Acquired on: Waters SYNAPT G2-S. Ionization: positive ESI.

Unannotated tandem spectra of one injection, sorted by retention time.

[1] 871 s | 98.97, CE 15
(52.11,88)
(52.54,54)
(52.76,57)
(56.21,64)
(56.62,53)
(57.05,24)
(58.97,36)
(62.85,58)
(65.09,37)
(67.10,20)
(67.73,75)
(69.41,56)
(70.69,100)
(71.99,36)
(76.91,38)
(78.02,39)
(79.57,75)
(80.00,37)
(80.09,42)
(81.87,39)
(82.94,21)
(83.07,41)
(83.90,33)
(84.57,60)
(84.90,32)
(85.89,38)
(86.84,54)
(88.12,24)
(89.27,69)
(91.01,25)
(91.77,56)
(92.07,23)
(92.21,59)
(97.28,91)
(98.85,22)
(99.08,23)

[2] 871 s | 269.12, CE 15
(131.62,7)
(139.06,6)
(152.07,7)
(153.08,11)
(165.08,6)
(176.11,5)
(184.05,18)
(187.29,6)
(196.05,6)
(197.06,33)
(198.06,4)
(210.06,4)
(211.08,7)
(211.11,5)
(212.05,9)
(213.05,46)
(213.07,8)
(213.97,5)
(214.06,12)
(224.29,6)
(225.06,40)
(226.06,9)
(226.07,10)
(227.05,5)
(232.92,5)
(239.07,13)
(240.08,6)
(240.08,14)
(241.09,58)
(242.09,7)
(242.40,5)
(243.08,5)
(251.77,5)
(253.09,9)
(266.33,4)
(269.12,100)

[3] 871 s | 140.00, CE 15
(51.18,15)
(51.71,18)
(57.94,51)
(63.67,22)
(70.03,21)
(73.15,17)
(81.90,19)
(97.79,16)
(98.97,100)
(99.97,15)
(100.00,48)
(100.96,33)
(100.96,80)
(102.96,35)
(103.43,16)
(111.08,40)
(112.45,79)
(121.08,15)
(125.35,20)
(129.06,39)
(140.11,14)

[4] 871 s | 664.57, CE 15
(57.07,12)
(87.07,12)
(115.06,9)
(121.02,14)
(143.10,13)
(145.02,10)
(149.06,18)
(177.09,11)
(181.11,9)
(193.09,10)
(215.11,16)
(227.22,21)
(283.28,13)
(283.73,12)
(311.32,63)
(312.32,10)
(315.02,10)
(325.03,10)
(356.77,13)
(429.39,9)
(485.42,22)
(532.46,21)
(532.47,10)
(533.46,19)
(542.83,10)
(552.38,16)
(574.72,12)
(607.90,12)
(630.33,19)
(661.73,13)
(664.49,19)
(664.51,21)
(664.53,19)
(664.57,100)
(664.58,44)
(664.69,10)

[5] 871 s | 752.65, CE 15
(182.04,2)
(227.22,100)
(228.22,8)
(337.13,3)
(345.83,3)
(355.16,2)
(483.40,2)
(538.49,2)
(556.36,2)
(611.80,2)
(615.35,3)
(663.20,2)
(675.36,2)
(696.65,3)
(707.79,2)
(721.81,2)
(729.69,4)
(752.49,3)
(752.53,3)
(752.65,25)
(752.67,5)

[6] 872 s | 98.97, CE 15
(66.26,100)
(68.51,35)

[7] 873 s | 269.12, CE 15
(81.04,13)
(94.07,17)
(97.07,10)
(130.08,9)
(133.08,10)
(139.23,10)
(150.10,17)
(153.08,12)
(153.08,11)
(160.10,18)
(170.14,19)
(170.28,16)
(184.05,18)
(185.05,20)
(185.99,16)
(191.14,10)
(197.06,54)
(199.05,12)
(201.11,9)
(204.14,12)
(212.07,16)
(213.05,73)
(214.05,23)
(215.06,14)
(223.08,17)
(225.05,31)
(226.06,14)
(239.06,12)
(240.08,28)
(241.09,69)
(242.09,9)
(243.08,12)
(251.11,9)
(253.09,18)
(258.13,9)
(269.12,100)

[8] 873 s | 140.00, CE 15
(57.94,6)
(65.55,6)
(97.96,5)
(98.97,100)
(99.97,20)
(100.96,35)
(101.96,5)
(102.96,20)
(116.98,21)
(119.75,15)
(121.71,19)
(122.08,11)
(127.06,26)

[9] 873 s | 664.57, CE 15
(57.02,11)
(126.98,15)
(137.02,13)
(138.02,10)
(149.05,12)
(153.01,9)
(167.00,9)
(175.08,10)
(187.07,15)
(207.08,12)
(215.11,19)
(215.88,10)
(216.11,14)
(221.07,16)
(251.13,11)
(261.15,15)
(270.86,12)
(291.18,10)
(311.32,22)
(311.32,51)
(312.33,12)
(367.69,12)
(383.17,19)
(402.90,11)
(429.39,23)
(430.90,11)
(432.63,10)
(485.18,19)
(491.96,15)
(538.07,9)
(571.43,10)
(612.72,13)
(621.18,11)
(648.39,14)
(664.49,9)
(664.57,100)

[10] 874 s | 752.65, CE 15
(151.11,5)
(192.14,5)
(227.22,100)
(229.23,6)
(231.16,4)
(272.25,3)
(283.37,2)
(304.92,3)
(306.77,4)
(330.83,3)
(339.14,4)
(354.01,2)
(426.50,2)
(451.74,3)
(467.41,2)
(481.16,2)
(483.42,2)
(537.53,2)
(550.41,4)
(605.54,5)
(630.18,4)
(651.12,3)
(671.40,5)
(746.53,3)
(752.55,3)
(752.65,34)
(752.69,3)
(752.97,2)

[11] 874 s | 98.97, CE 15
(51.31,59)
(55.18,91)
(55.32,74)
(56.37,79)
(56.89,19)
(60.90,21)
(60.99,26)
(61.33,66)
(61.70,57)
(62.07,22)
(63.95,31)
(64.00,24)
(66.09,75)
(67.49,60)
(68.82,66)
(70.43,68)
(71.80,57)
(76.02,22)
(79.09,36)
(79.45,72)
(82.45,64)
(82.96,52)
(85.99,60)
(86.06,18)
(87.05,37)
(87.88,55)
(88.01,24)
(88.15,68)
(89.88,24)
(90.01,66)
(91.77,57)
(92.00,26)
(92.28,58)
(94.04,76)
(97.02,29)
(97.23,100)

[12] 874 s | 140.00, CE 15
(59.94,4)
(61.79,3)
(63.25,5)
(79.02,3)
(82.24,3)
(89.04,8)
(98.97,100)
(99.39,3)
(99.97,6)
(99.97,3)
(100.93,3)
(100.96,47)
(102.18,3)
(102.96,7)
(102.97,2)
(130.79,4)
(135.47,26)
(135.48,3)
(139.69,9)
(140.00,7)
(140.01,5)

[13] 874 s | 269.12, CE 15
(91.06,5)
(94.99,9)
(105.08,11)
(109.08,6)
(122.98,10)
(124.06,4)
(125.77,4)
(132.07,18)
(135.23,4)
(147.13,6)
(165.08,4)
(184.05,44)
(185.06,4)
(186.01,4)
(189.51,5)
(197.06,18)
(201.13,5)
(203.04,6)
(203.83,4)
(210.06,4)
(211.13,7)
(213.05,62)
(213.14,5)
(221.26,8)
(224.09,9)
(225.05,25)
(226.06,11)
(227.05,5)
(227.06,6)
(236.21,5)
(239.07,7)
(240.08,14)
(241.09,60)
(242.09,16)
(253.09,9)
(269.12,100)

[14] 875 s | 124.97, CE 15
(67.19,85)
(73.37,97)
(120.59,100)

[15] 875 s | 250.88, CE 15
(75.95,11)
(93.05,12)
(97.31,36)
(105.08,24)
(106.78,32)
(108.07,20)
(111.06,27)
(111.10,22)
(112.06,19)
(117.03,26)
(121.11,12)
(122.09,28)
(125.92,45)
(131.87,11)
(135.06,26)
(135.09,12)
(139.88,19)
(140.92,63)
(142.02,14)
(149.12,23)
(158.93,60)
(164.10,10)
(168.01,18)
(168.92,100)
(172.22,11)
(179.99,12)
(186.93,10)
(194.28,19)
(197.94,18)
(197.98,22)
(205.97,21)
(209.26,11)
(210.50,30)
(211.02,9)
(222.15,28)
(251.07,31)

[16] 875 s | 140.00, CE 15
(57.94,13)
(73.96,3)
(98.97,100)
(99.97,5)
(100.96,71)
(102.96,3)
(121.09,8)
(126.11,6)

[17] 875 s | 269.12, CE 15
(96.95,16)
(105.05,14)
(115.06,11)
(126.96,18)
(128.07,11)
(137.02,18)
(140.93,11)
(141.02,11)
(141.60,14)
(144.94,29)
(147.09,11)
(147.09,15)
(160.90,12)
(184.05,23)
(184.47,14)
(185.05,20)
(185.42,12)
(186.05,11)
(190.92,16)
(190.93,32)
(197.06,33)
(198.07,24)
(204.32,26)
(212.04,24)
(213.05,100)
(221.06,13)
(225.06,15)
(229.17,16)
(231.93,11)
(240.08,56)
(241.08,23)
(241.09,65)
(242.09,28)
(253.09,38)
(266.56,16)
(269.12,85)

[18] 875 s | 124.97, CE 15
(78.88,29)
(95.07,100)
(97.97,33)
(124.74,20)

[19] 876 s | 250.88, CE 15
(81.93,27)
(84.97,53)
(94.07,47)
(105.08,72)
(119.10,25)
(122.11,35)
(123.10,39)
(123.94,35)
(124.91,25)
(125.99,99)
(127.97,47)
(131.88,63)
(132.08,34)
(134.02,20)
(137.89,32)
(138.06,63)
(138.14,39)
(140.93,100)
(141.93,72)
(141.98,38)
(148.10,65)
(153.09,75)
(154.92,32)
(156.07,86)
(165.97,25)
(168.92,46)
(169.07,67)
(172.88,37)
(182.15,48)
(183.45,22)
(184.10,23)
(193.00,91)
(213.04,21)
(222.66,25)
(229.07,34)
(237.26,30)

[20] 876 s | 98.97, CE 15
(50.19,33)
(50.98,53)
(51.06,27)
(51.94,64)
(52.30,41)
(52.83,24)
(55.13,29)
(55.18,54)
(55.92,39)
(56.00,28)
(56.40,26)
(61.53,29)
(64.28,55)
(68.21,27)
(70.50,40)
(71.00,46)
(74.46,48)
(74.90,22)
(76.03,33)
(79.00,100)
(80.00,86)
(83.97,17)
(84.89,27)
(85.26,25)
(85.91,34)
(87.67,99)
(88.01,17)
(88.90,19)
(89.85,42)
(90.50,26)
(90.82,31)
(98.90,21)

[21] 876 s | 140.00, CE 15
(59.93,4)
(75.90,3)
(98.97,100)
(99.12,2)
(99.79,2)
(99.97,3)
(100.96,33)
(101.97,11)
(102.96,6)
(108.88,4)
(109.96,4)
(121.32,3)

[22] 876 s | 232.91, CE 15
(62.91,24)
(67.23,38)
(71.31,42)
(93.06,22)
(94.07,25)
(111.97,32)
(121.04,27)
(121.07,27)
(125.11,41)
(132.06,100)
(132.92,24)
(134.09,27)
(135.10,32)
(135.60,21)
(136.12,22)
(136.90,43)
(137.83,21)
(145.22,44)
(146.10,38)
(148.10,29)
(149.12,38)
(150.12,57)
(150.14,32)
(155.00,40)
(167.13,27)
(174.09,28)
(177.13,21)
(180.11,24)
(183.93,30)
(189.10,24)
(191.17,43)
(192.10,30)
(193.16,26)
(195.94,22)
(204.42,36)
(233.17,51)

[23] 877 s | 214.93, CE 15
(55.84,20)
(79.04,31)
(93.07,85)
(100.96,40)
(105.08,56)
(107.81,35)
(108.06,47)
(109.08,47)
(112.29,38)
(112.93,22)
(114.91,35)
(118.93,48)
(124.90,28)
(129.90,62)
(131.07,29)
(131.90,45)
(132.88,52)
(133.94,33)
(134.88,100)
(135.93,23)
(140.00,30)
(140.91,80)
(140.93,36)
(143.08,43)
(148.11,77)
(168.75,28)
(168.80,60)
(174.98,26)
(175.11,26)
(187.09,26)
(187.12,44)
(190.12,29)
(190.72,35)
(198.09,30)
(201.11,22)
(202.15,21)

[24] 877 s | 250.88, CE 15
(81.96,36)
(109.00,18)
(111.07,18)
(112.93,32)
(118.95,14)
(124.91,46)
(124.94,43)
(129.91,32)
(134.92,24)
(136.93,18)
(137.89,17)
(137.97,18)
(141.60,19)
(146.07,46)
(154.42,18)
(160.10,44)
(167.14,24)
(169.92,16)
(171.04,25)
(173.00,100)
(175.99,30)
(187.09,75)
(192.92,24)
(194.97,15)
(210.07,32)
(211.17,20)
(211.19,29)
(212.04,42)
(212.92,29)
(215.09,15)
(217.08,18)
(220.17,32)
(235.10,32)
(242.10,35)
(251.14,58)
(251.17,38)

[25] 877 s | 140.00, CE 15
(57.94,8)
(58.95,3)
(59.93,2)
(98.97,100)
(99.31,6)
(99.97,3)
(100.96,48)
(101.96,2)
(102.96,2)
(120.97,5)
(140.00,5)
(140.09,7)

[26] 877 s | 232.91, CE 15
(53.77,37)
(71.06,100)
(98.02,23)
(102.97,67)
(104.96,12)
(114.98,34)
(117.47,50)
(121.01,18)
(121.10,38)
(126.56,12)
(131.91,43)
(131.94,30)
(136.10,30)
(137.54,55)
(144.95,35)
(145.00,16)
(148.06,50)
(150.93,63)
(154.90,53)
(156.08,25)
(172.05,79)
(174.14,17)
(178.99,22)
(188.03,60)
(188.96,18)
(191.15,44)
(192.17,26)
(195.05,32)
(210.85,13)
(232.97,13)

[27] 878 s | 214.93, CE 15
(78.05,27)
(84.97,37)
(98.97,22)
(100.96,20)
(104.05,26)
(112.93,20)
(116.94,62)
(117.94,51)
(129.08,38)
(133.94,20)
(135.94,37)
(135.96,51)
(136.88,28)
(140.93,26)
(147.08,36)
(148.10,51)
(151.57,32)
(155.90,24)
(156.91,62)
(157.02,49)
(158.07,38)
(162.08,20)
(172.05,46)
(175.00,22)
(175.11,43)
(178.14,72)
(190.78,100)
(215.10,54)
(215.14,18)

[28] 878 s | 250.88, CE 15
(88.75,37)
(94.04,57)
(94.06,45)
(95.08,48)
(95.98,52)
(111.09,87)
(115.06,79)
(119.89,27)
(123.12,27)
(126.06,51)
(127.01,45)
(136.10,45)
(136.92,28)
(140.93,72)
(151.07,63)
(164.12,38)
(164.94,43)
(167.02,30)
(169.45,39)
(171.08,65)
(171.91,79)
(172.87,35)
(174.12,49)
(175.86,100)
(190.02,34)
(192.92,27)
(193.01,50)
(195.00,65)
(211.01,30)
(212.91,38)
(224.05,50)
(225.88,44)
(232.11,88)
(232.13,30)
(234.04,44)
(236.13,39)

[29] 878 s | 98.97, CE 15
(54.02,37)
(58.53,37)
(58.59,28)
(58.92,36)
(60.56,27)
(61.01,58)
(62.03,32)
(63.03,10)
(63.19,20)
(64.97,17)
(66.23,22)
(67.06,36)
(69.91,10)
(74.26,25)
(74.67,21)
(74.74,39)
(77.60,52)
(79.78,51)
(79.88,23)
(81.83,25)
(82.02,30)
(84.55,22)
(85.02,10)
(86.66,100)
(88.88,24)
(89.60,30)
(90.66,24)
(96.61,42)

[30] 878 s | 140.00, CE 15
(59.93,11)
(60.93,6)
(69.30,4)
(82.91,5)
(90.70,11)
(98.97,100)
(100.19,3)
(100.96,25)
(102.04,10)
(105.25,11)
(107.04,3)
(137.88,24)
(140.00,4)

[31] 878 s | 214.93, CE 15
(78.80,29)
(84.97,77)
(110.93,39)
(114.22,83)
(116.94,42)
(125.25,35)
(129.50,48)
(131.94,30)
(133.94,80)
(157.09,100)
(160.09,36)
(172.04,55)
(173.06,23)
(177.14,27)
(182.95,36)
(184.29,56)
(189.14,42)
(190.09,47)
(197.11,76)
(202.10,71)
(209.27,41)

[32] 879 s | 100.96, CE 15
(53.19,71)
(54.34,100)

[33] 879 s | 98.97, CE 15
(58.06,100)

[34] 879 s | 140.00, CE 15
(55.48,9)
(57.94,7)
(58.00,38)
(71.92,15)
(78.41,12)
(85.97,15)
(95.07,6)
(98.97,100)
(98.99,22)
(99.15,11)
(99.78,7)
(99.97,7)
(100.96,52)
(101.08,8)
(101.97,15)
(122.22,9)

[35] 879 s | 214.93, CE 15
(73.08,22)
(84.97,51)
(91.06,33)
(101.97,53)
(103.05,23)
(105.04,19)
(105.95,58)
(110.98,19)
(115.57,36)
(120.07,49)
(124.70,20)
(134.07,43)
(135.94,28)
(139.90,47)
(140.90,23)
(144.88,21)
(145.01,33)
(155.08,100)
(162.12,29)
(165.13,42)
(175.00,53)
(175.19,16)
(176.01,22)
(178.12,31)
(188.08,52)
(191.13,36)
(204.10,18)

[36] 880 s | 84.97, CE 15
(55.32,100)

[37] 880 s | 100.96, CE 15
(70.01,100)

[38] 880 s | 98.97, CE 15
(55.47,36)
(55.98,61)
(59.58,41)
(59.99,46)
(62.06,75)
(62.63,34)
(69.17,28)
(69.30,24)
(71.01,27)
(71.83,48)
(72.02,43)
(72.06,45)
(73.57,31)
(74.84,40)
(75.82,25)
(75.88,100)
(77.02,24)
(80.68,22)
(83.96,20)
(85.51,42)
(88.01,60)
(89.53,29)
(95.46,52)
(95.96,55)
(98.66,31)
(98.69,35)
(98.77,77)

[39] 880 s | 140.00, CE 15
(51.47,8)
(54.22,100)
(57.45,22)
(57.94,11)
(73.61,49)
(79.06,28)
(88.02,38)
(97.94,11)
(98.97,82)
(99.98,32)
(100.96,41)
(115.79,17)
(140.13,10)

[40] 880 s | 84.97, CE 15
(53.35,100)
(62.55,74)
(65.72,69)
(68.09,62)
(78.24,74)
